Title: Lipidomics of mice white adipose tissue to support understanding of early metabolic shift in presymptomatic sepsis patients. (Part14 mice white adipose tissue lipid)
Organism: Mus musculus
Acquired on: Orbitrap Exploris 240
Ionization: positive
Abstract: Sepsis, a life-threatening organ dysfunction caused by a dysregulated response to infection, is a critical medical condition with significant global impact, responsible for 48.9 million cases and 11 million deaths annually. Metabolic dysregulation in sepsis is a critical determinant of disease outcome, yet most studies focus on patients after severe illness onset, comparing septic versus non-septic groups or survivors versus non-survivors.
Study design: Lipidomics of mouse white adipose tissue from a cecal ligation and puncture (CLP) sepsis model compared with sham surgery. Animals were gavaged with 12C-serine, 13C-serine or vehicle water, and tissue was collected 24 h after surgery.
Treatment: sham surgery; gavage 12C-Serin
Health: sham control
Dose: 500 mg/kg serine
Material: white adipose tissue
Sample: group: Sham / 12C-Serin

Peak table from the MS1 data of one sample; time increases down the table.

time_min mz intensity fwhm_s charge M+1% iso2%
5.80 878.247 1.5e5 3 1 61 41
5.80 822.147 1.4e5 5 1 58 45
5.80 952.705 1.3e5 5 3 114 -
5.80 327.201 1.3e5 48 - - -
5.81 836.199 1.4e6 6 1 74 68
5.81 864.231 3.9e5 5 1 73 59
5.81 730.537 2.5e5 8 - - -
5.81 728.230 2.0e5 6 1 60 43
5.81 780.553 1.5e5 7 - - -
5.81 972.389 1.4e5 13 - - -
5.82 801.161 1.7e5 5 - - -
5.85 731.540 1.5e5 10 1 52 -
5.86 525.046 2.5e5 9 - - -
5.88 968.260 1.1e6 6 1 91 95
5.88 933.127 2.6e5 7 1 74 72
5.88 877.160 1.6e5 5 - - -
5.89 940.228 8.9e5 6 1 79 69
5.89 954.244 3.4e5 7 1 87 82
5.89 787.065 2.4e5 9 2 96 -
5.89 525.381 2.0e5 7 3 67 -
5.89 917.147 1.6e5 5 1 90 81
5.90 355.070 2.1e5 15 - - -
5.90 733.800 1.7e5 13 - - -
5.91 445.120 5.0e5 7 1 42 25
5.91 788.269 1.5e5 6 1 70 68
5.92 371.101 1.4e6 7 1 33 21
5.92 654.247 8.4e5 5 1 58 42
5.92 647.145 2.2e5 5 1 53 56
5.92 668.263 2.0e5 5 1 50 -
5.93 517.903 5.6e5 7 2 64 -
5.93 1034.797 1.6e5 7 1 72 -
5.97 402.349 3.5e5 5 1 30 -
5.98 368.389 1.5e5 6 1 28 -
6.02 790.212 5.1e5 6 1 76 59
6.02 804.225 2.1e5 6 1 73 60
6.02 783.111 1.7e5 7 1 71 66
6.02 385.347 1.5e5 6 1 29 -
6.04 593.158 1.2e6 5 1 56 38
6.06 756.554 1.5e6 12 1 47 14
6.09 972.163 1.4e5 7 1 79 -
6.13 723.143 4.3e5 4 - - -
6.13 300.145 3.8e5 80 - - -
6.13 745.261 1.8e5 5 1 61 -
6.13 598.135 1.6e5 3 - - -
6.14 685.187 1.5e6 6 - - -
6.14 595.136 1.1e6 5 - - -
6.14 596.138 7.7e5 5 - - -
6.14 724.144 3.2e5 4 1 69 41
6.14 389.397 3.2e5 80 - - -
6.14 730.245 2.8e5 3 1 51 -
6.15 686.186 1.5e6 5 - - -
6.15 687.185 1.1e6 5 1 44 -
6.15 806.570 8.6e5 6 1 67 -
6.18 884.279 7.6e5 8 - - -
6.19 864.266 1.7e6 6 - - -
6.19 866.265 1.1e6 6 - - -
6.20 853.357 1.4e6 6 - - -
6.20 891.277 1.3e6 6 - - -
6.20 857.202 1.0e6 6 - - -
6.20 212.816 7.8e5 6 - - -
6.20 223.063 6.6e5 7 - - -
6.20 227.448 6.3e5 7 - - -
6.21 359.028 1.5e6 5 - - -
6.21 268.978 1.5e6 5 - - -
6.21 445.120 8.1e5 9 - - -
6.21 628.194 6.2e5 6 - - -
6.22 371.101 1.3e6 7 - - -
6.22 865.267 1.1e6 6 - - -
6.22 225.043 7.2e5 7 - - -
6.22 213.065 6.9e5 6 - - -
6.22 297.083 4.1e5 10 - - -
6.23 212.566 1.0e6 6 - - -
6.23 285.010 9.4e5 5 - - -
6.23 308.026 7.0e5 7 - - -
6.23 372.101 6.5e5 7 - - -
6.23 212.810 5.5e5 7 - - -
6.24 835.231 8.1e5 6 - - -
6.24 429.089 7.4e5 6 - - -
6.25 756.554 5.1e5 7 - - -
6.25 227.453 4.6e5 3 - - -
6.27 239.149 2.7e5 3 - - -
6.29 564.251 6.6e5 5 - - -
6.29 350.892 2.4e5 19 - - -
6.29 361.366 1.6e5 18 - - -
6.29 426.343 1.4e5 63 - - -
6.30 848.516 2.2e5 22 - - -
6.30 242.121 1.9e5 87 - - -
6.31 582.473 1.5e6 6 1 33 12
6.31 609.189 3.5e5 5 - - -
6.31 654.248 3.1e5 5 - - -
6.31 819.278 1.5e5 5 - - -
6.31 447.118 1.4e5 5 - - -
6.32 519.139 5.6e5 5 1 52 30
6.32 655.247 2.3e5 5 - - -
6.32 549.416 1.9e5 3 - - -
6.32 611.188 1.4e5 6 - - -
6.35 716.229 2.0e5 6 - - -
6.36 723.143 1.7e6 7 1 61 57
6.36 707.169 6.7e5 6 1 66 48
6.36 563.074 3.2e5 6 1 54 38
6.36 579.106 3.1e5 6 1 56 32
6.36 717.230 1.9e5 4 1 62 -
6.36 728.231 1.6e5 6 - - -
6.36 760.276 1.5e5 5 1 48 -
6.36 729.231 1.5e5 5 - - -
6.37 758.276 2.4e5 6 - - -
6.37 759.277 1.9e5 7 - - -
6.37 947.334 1.6e5 5 1 67 51
6.38 744.260 1.5e6 6 1 66 50
6.38 968.260 2.4e5 9 - - -
6.38 727.140 2.2e5 6 - - -
6.38 452.394 1.3e5 104 - - -
6.39 912.197 6.3e5 7 1 80 71
6.39 864.228 5.3e5 7 1 75 69
6.39 940.229 2.3e5 7 - - -
6.39 841.155 1.7e5 6 1 80 87
6.40 819.172 4.6e5 7 1 73 51
6.40 628.193 2.2e5 3 - - -
6.40 728.537 2.0e5 10 - - -
6.40 857.128 1.5e5 5 1 79 84
6.40 801.162 1.5e5 7 - - -
6.40 729.123 1.4e5 6 1 58 -
6.41 740.547 6.5e5 5 1 50 19
6.41 450.431 6.0e5 7 1 37 -
6.41 681.472 5.0e5 5 1 45 -
6.41 969.260 2.1e5 7 1 75 56
6.41 222.112 2.0e5 106 - - -
6.41 629.192 1.6e5 5 - - -
6.43 768.579 1.7e5 6 1 40 -
6.43 769.896 1.4e5 12 - - -
6.44 941.230 2.1e5 7 1 76 -
6.44 986.216 1.6e5 12 1 93 -
6.45 726.530 1.6e6 5 1 49 -
6.45 560.903 2.6e5 7 2 69 -
6.45 724.515 1.6e5 6 1 74 -
6.49 714.507 8.6e5 8 1 45 12
6.50 522.150 4.7e5 7 - - -
6.50 523.150 2.6e5 7 - - -
6.51 654.247 3.0e5 11 1 66 -
6.51 524.147 1.8e5 7 1 33 -
6.54 892.257 2.6e5 6 - - -
6.55 760.200 5.2e5 7 1 78 64
6.56 893.258 3.0e5 7 1 75 36
6.56 967.260 1.7e5 10 - - -
6.56 752.885 1.6e5 5 - - -
6.56 777.331 1.4e5 10 2 118 -
6.57 519.139 3.2e5 11 1 48 -
6.57 593.158 2.1e5 8 1 60 -
6.57 957.233 1.4e5 10 - - -
6.59 774.252 1.9e5 5 - - -
6.59 684.203 1.9e5 10 - - -
6.59 344.228 1.8e5 31 - - -
6.59 1030.766 1.6e5 5 - - -
6.59 786.907 1.4e5 3 - - -
6.60 687.185 1.5e6 6 1 46 22
6.60 758.276 1.2e6 6 1 74 53
6.60 563.074 9.1e5 6 1 54 -
6.60 769.140 3.6e5 6 - - -
6.60 475.003 3.0e5 5 1 38 -
6.60 258.098 1.9e5 108 - - -
6.60 671.242 1.8e5 10 - - -
6.60 804.086 1.5e5 5 - - -
6.61 651.145 8.8e5 6 1 59 43
6.61 579.106 6.8e5 6 1 55 43
6.61 716.229 6.8e5 7 1 64 43
6.61 240.096 3.9e5 200 - - -
6.61 612.164 2.6e5 8 1 52 37
6.61 670.241 2.4e5 27 - - -
6.61 764.524 2.1e5 5 - - -
6.61 704.293 1.7e5 5 - - -
6.61 771.139 1.6e5 6 - - -
6.61 806.088 1.5e5 6 - - -
6.61 236.168 1.4e5 22 - - -
6.62 728.230 6.9e5 6 1 67 -
6.62 655.195 2.9e5 6 1 61 48
6.62 727.235 1.6e5 6 - - -
6.62 746.221 1.4e5 5 - - -
6.63 202.078 1.5e6 8 1 13 -
6.63 565.073 3.9e5 5 - - -
6.63 203.086 3.2e5 7 - - -
6.63 440.332 2.5e5 7 - - -
6.63 473.377 2.1e5 7 - - -
6.63 770.142 1.9e5 6 - - -
6.63 655.141 1.7e5 4 - - -
6.63 459.362 1.7e5 7 - - -
6.63 470.369 1.7e5 29 - - -
6.63 861.096 1.3e5 6 - - -
6.64 779.571 1.9e5 9 - - -
6.67 659.491 4.8e5 7 2 93 -
6.67 968.259 3.7e5 8 1 80 68
6.67 966.259 2.7e5 10 - - -
6.67 439.997 2.3e5 8 - - -
6.67 956.232 2.0e5 11 - - -
6.67 958.230 1.7e5 10 1 77 -
6.67 630.193 1.6e5 27 - - -
6.68 912.197 7.5e5 7 1 77 74
6.68 376.396 5.1e5 5 1 32 -
6.68 976.288 1.7e5 10 - - -
6.69 780.510 1.7e5 8 - - -
6.70 570.547 1.6e6 7 1 38 8
6.70 742.561 1.0e6 7 1 45 46
6.70 764.545 4.4e5 6 1 44 15
6.70 569.541 1.4e5 5 - - -
6.71 758.583 2.6e5 7 - - -
6.72 756.555 2.9e5 10 1 57 -
6.72 331.248 1.4e5 18 - - -
6.75 371.241 1.6e5 10 - - -
6.77 764.522 1.4e5 3 1 53 -
6.78 1000.269 2.3e5 7 1 91 102
6.78 371.264 1.3e5 4 2 41 -
6.82 520.225 1.7e5 6 1 45 -
6.83 836.199 5.7e5 7 1 78 63
6.83 864.230 1.8e5 7 1 83 67
6.84 640.232 4.5e5 6 1 55 40
6.88 740.522 8.2e5 8 1 48 12
6.91 806.569 1.3e6 8 1 51 26
6.92 940.228 2.3e5 13 1 78 68
6.92 911.218 1.9e5 15 - - -
6.93 910.217 1.9e5 17 - - -
6.94 416.365 4.8e5 7 1 33 -
7.00 706.540 1.6e5 10 1 47 -
7.01 760.199 2.6e5 7 1 66 54
7.03 604.494 2.0e5 7 1 40 -
7.04 986.216 2.2e5 13 1 84 82
7.08 832.584 1.9e5 12 1 54 -
7.10 760.628 1.4e5 10 1 55 -
7.11 737.641 1.9e5 9 - - -
7.11 688.218 1.6e5 10 - - -
7.13 686.219 2.9e5 10 - - -
7.14 687.220 2.1e5 9 - - -
7.18 836.545 2.1e5 10 - - -
7.18 662.232 1.8e5 7 - - -
7.21 760.463 2.0e5 11 - - -
7.21 791.583 1.6e5 5 - - -
7.21 729.590 1.6e5 9 - - -
7.21 425.914 1.4e5 7 - - -
7.22 667.177 1.0e6 6 1 55 45
7.22 800.323 9.0e5 8 1 71 54
7.22 745.192 3.0e5 8 - - -
7.22 440.358 1.7e5 106 - - -
7.22 731.534 1.7e5 8 - - -
7.22 203.081 1.6e5 8 - - -
7.23 786.310 5.0e5 7 1 66 47
7.23 771.273 3.6e5 6 - - -
7.23 792.247 2.6e5 7 - - -
7.23 355.070 2.5e5 7 1 38 -
7.23 429.089 2.3e5 7 - - -
7.23 758.276 1.6e5 6 - - -
7.23 820.863 1.6e5 9 - - -
7.23 821.113 1.3e5 7 - - -
7.23 759.278 1.3e5 4 - - -
7.23 701.525 1.3e5 8 - - -
7.24 765.191 3.6e5 7 - - -
7.24 766.191 3.2e5 5 1 64 36
7.24 716.523 2.4e5 6 - - -
7.24 785.286 2.2e5 7 - - -
7.24 567.912 1.4e5 5 - - -
7.24 519.139 1.4e5 9 - - -
7.25 790.247 3.9e5 7 - - -
7.25 837.200 2.6e5 9 1 81 45
7.25 793.246 2.3e5 5 - - -
7.25 359.028 1.9e5 6 - - -
7.26 732.554 1.3e6 10 1 50 12
7.26 202.078 1.2e6 7 - - -
7.26 791.248 3.6e5 7 - - -
7.26 299.062 2.3e5 10 - - -
7.26 203.086 2.1e5 9 - - -
7.28 760.200 1.0e6 7 - - -
7.28 761.201 8.2e5 7 - - -
7.28 762.201 7.0e5 6 1 37 26
7.28 816.263 2.4e5 7 1 59 84
7.28 570.458 2.0e5 84 - - -
7.29 836.198 2.4e5 10 - - -
7.30 454.462 1.7e5 9 - - -
7.30 430.379 1.6e5 7 - - -
7.30 429.373 1.6e5 13 - - -
7.40 764.523 1.2e6 8 1 48 14
7.40 630.510 5.5e5 7 1 50 12
7.40 651.439 1.4e5 6 1 52 -
7.41 635.465 2.0e5 7 1 44 -
7.42 862.287 1.6e5 8 - - -
7.42 863.289 1.5e5 7 1 80 48
7.43 804.550 1.3e5 8 1 45 -
7.53 554.478 3.1e5 7 1 32 -
7.53 659.528 2.9e5 7 1 53 -
7.53 865.651 1.6e5 9 1 54 -
7.53 559.432 1.4e5 7 - - -
7.55 718.529 1.3e5 12 - - -
7.56 788.233 3.8e5 6 1 70 63
7.56 689.217 1.6e5 9 - - -
7.58 897.277 5.8e5 8 1 58 20
7.58 702.492 1.8e5 8 2 105 -
7.59 857.185 1.2e6 7 1 85 75
7.59 873.160 1.0e6 6 1 77 71
7.59 879.243 2.4e5 8 - - -
7.59 868.240 1.7e5 7 1 58 46
7.60 894.277 1.7e6 7 1 78 62
7.60 809.588 1.0e6 12 1 30 15
7.60 817.193 9.3e5 7 1 77 62
7.60 686.219 6.6e5 9 - - -
7.60 705.591 3.2e5 9 - - -
7.60 864.230 3.2e5 8 - - -
7.60 878.242 2.5e5 6 - - -
7.61 865.231 3.0e5 7 1 86 59
7.61 821.182 1.6e5 5 - - -
7.62 836.199 8.9e5 7 1 85 74
7.62 687.220 4.9e5 9 1 66 -
7.62 912.199 1.8e5 7 1 92 77
7.62 893.257 1.7e5 10 - - -
7.63 790.538 1.2e6 9 1 55 11
7.63 536.504 4.7e5 8 1 38 -
7.63 609.593 1.8e5 7 1 38 -
7.63 706.594 1.4e5 10 - - -
7.64 558.486 1.8e5 8 1 48 -
7.64 840.198 1.6e5 7 1 43 -
7.65 518.493 3.0e5 7 1 48 -
7.68 630.509 1.9e5 9 1 47 -
7.68 811.099 1.4e5 3 - - -
7.68 862.288 1.4e5 9 - - -
7.68 212.143 1.3e5 52 - - -
7.70 790.248 2.5e5 7 - - -
7.70 835.615 1.4e5 8 - - -
7.71 803.248 1.8e5 8 - - -
7.71 802.246 1.7e5 10 - - -
7.71 686.183 1.7e5 7 - - -
7.71 792.247 1.6e5 8 1 44 -
7.72 669.155 1.5e6 8 1 63 45
7.72 797.162 1.3e6 7 1 71 63
7.72 781.188 1.3e6 7 1 75 62
7.72 758.222 2.6e5 8 1 66 -
7.72 543.340 1.4e5 20 - - -
7.72 725.164 1.3e5 9 - - -
7.72 609.381 1.3e5 8 - - -
7.73 818.279 1.6e6 8 1 80 61
7.73 833.295 3.3e5 7 1 59 40
7.73 832.294 3.2e5 8 - - -
7.73 398.762 2.3e5 8 2 39 -
7.73 796.525 2.2e5 7 1 38 -
7.73 283.175 2.0e5 106 - - -
7.73 759.663 1.7e5 5 - - -
7.73 892.542 1.7e5 34 1 71 -
7.74 780.551 1.4e6 8 1 55 -
7.74 842.522 3.6e5 9 1 58 -
7.74 809.261 2.3e5 9 - - -
7.74 496.421 2.2e5 22 - - -
7.74 791.249 2.0e5 7 - - -
7.74 910.510 1.9e5 7 1 38 -
7.79 690.505 1.5e5 11 - - -
7.82 379.014 1.9e5 3 - - -
7.84 852.248 3.5e5 6 - - -
7.84 801.584 1.4e5 11 - - -
7.87 580.494 2.5e5 15 1 49 -
7.87 687.220 2.3e5 11 - - -
7.87 534.390 1.3e5 8 3 91 -
7.88 680.525 1.7e5 7 1 36 -
7.88 585.449 1.6e5 7 - - -
7.88 721.164 1.5e5 7 1 63 68
7.88 801.081 1.5e5 9 1 64 -
7.89 728.266 1.0e6 8 1 69 48
7.89 806.567 3.7e5 13 - - -
7.89 445.368 3.0e5 12 - - -
7.89 714.250 1.4e5 7 1 59 -
7.90 742.284 1.7e5 8 - - -
7.90 743.283 1.5e5 8 - - -
7.92 468.336 3.5e5 8 - - -
7.92 593.158 2.2e5 8 1 55 40
7.93 566.457 4.4e5 7 1 44 -
7.93 908.294 2.7e5 9 1 84 68
7.93 894.277 1.6e5 9 1 68 64
7.93 868.539 1.5e5 8 1 49 -
7.94 452.363 1.1e6 9 1 37 7
7.94 852.230 7.0e5 7 1 78 63
7.94 503.470 3.2e5 9 1 43 -
7.94 912.198 2.3e5 8 1 78 74
7.94 807.569 1.6e5 13 - - -
7.95 880.261 3.7e5 8 1 88 66
7.96 488.434 4.6e5 9 1 45 14
7.97 740.522 1.3e6 10 1 49 13
7.97 784.490 1.5e5 10 - - -
8.01 512.416 2.1e5 106 - - -
8.03 484.384 1.9e5 17 - - -
8.05 762.200 1.7e5 7 - - -
8.08 526.431 2.8e5 22 - - -
8.09 932.268 1.5e6 8 - - -
8.09 815.214 1.5e6 8 - - -
8.09 938.286 1.3e6 8 - - -
8.09 880.281 5.4e5 4 - - -
8.09 445.120 5.3e5 8 - - -
8.09 389.397 3.4e5 259 - - -
8.09 482.405 3.1e5 61 - - -
8.09 368.425 2.9e5 9 - - -
8.10 299.062 1.6e6 8 - - -
8.10 951.281 1.2e6 8 - - -
8.10 285.010 7.9e5 7 - - -
8.10 429.089 7.9e5 6 - - -
8.10 702.213 4.4e5 19 - - -
8.10 909.246 4.0e5 9 - - -
8.11 308.026 5.3e5 7 - - -
8.11 227.450 4.9e5 8 - - -
8.11 760.201 4.4e5 10 - - -
